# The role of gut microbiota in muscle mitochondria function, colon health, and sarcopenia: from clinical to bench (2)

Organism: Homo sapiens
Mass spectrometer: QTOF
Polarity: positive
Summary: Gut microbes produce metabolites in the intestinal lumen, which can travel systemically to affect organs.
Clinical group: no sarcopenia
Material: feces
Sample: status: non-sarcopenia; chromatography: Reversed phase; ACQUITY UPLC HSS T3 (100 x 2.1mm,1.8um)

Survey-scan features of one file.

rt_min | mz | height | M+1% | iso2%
5.70 | 241.179 | 3.4e2 | - | -
5.71 | 535.380 | 2.7e2 | - | -
5.71 | 113.060 | 2.7e2 | - | -
5.72 | 239.164 | 5.5e2 | - | -
5.72 | 247.170 | 3.0e2 | - | -
5.72 | 309.168 | 2.8e2 | - | -
5.74 | 205.106 | 5.1e2 | - | -
5.75 | 127.075 | 3.5e2 | - | -
5.76 | 204.099 | 1.1e3 | - | -
5.76 | 209.154 | 8.1e2 | - | -
5.76 | 335.160 | 4.5e2 | - | -
5.76 | 99.980 | 3.2e2 | - | -
5.77 | 82.998 | 3.5e2 | - | -
5.77 | 107.967 | 2.9e2 | - | -
5.78 | 95.086 | 4.7e2 | - | -
5.80 | 227.165 | 8.7e2 | - | -
5.84 | 225.148 | 3.8e2 | - | -
5.85 | 295.152 | 3.5e2 | - | -
5.86 | 303.086 | 8.6e2 | - | -
5.86 | 596.351 | 3.8e2 | - | -
5.86 | 247.169 | 3.0e2 | - | -
5.87 | 323.183 | 8.7e2 | - | -
5.87 | 127.075 | 3.4e2 | - | -
5.87 | 383.203 | 3.2e2 | - | -
5.88 | 369.200 | 5.3e2 | - | -
5.88 | 109.101 | 4.8e2 | - | -
5.89 | 769.244 | 8.2e2 | - | -
5.89 | 213.148 | 8.0e2 | - | -
5.89 | 130.159 | 3.1e2 | - | -
5.90 | 354.263 | 5.5e2 | - | -
5.91 | 545.311 | 3.5e2 | - | -
5.91 | 305.173 | 7.5e2 | - | -
5.91 | 318.227 | 5.7e2 | - | -
5.91 | 283.190 | 5.0e2 | - | -
5.91 | 277.216 | 2.8e2 | - | -
5.96 | 281.173 | 5.2e2 | - | -
5.96 | 251.163 | 3.1e2 | - | -
5.96 | 225.148 | 2.9e2 | - | -
5.98 | 325.199 | 6.3e2 | - | -
5.98 | 265.141 | 3.3e2 | - | -
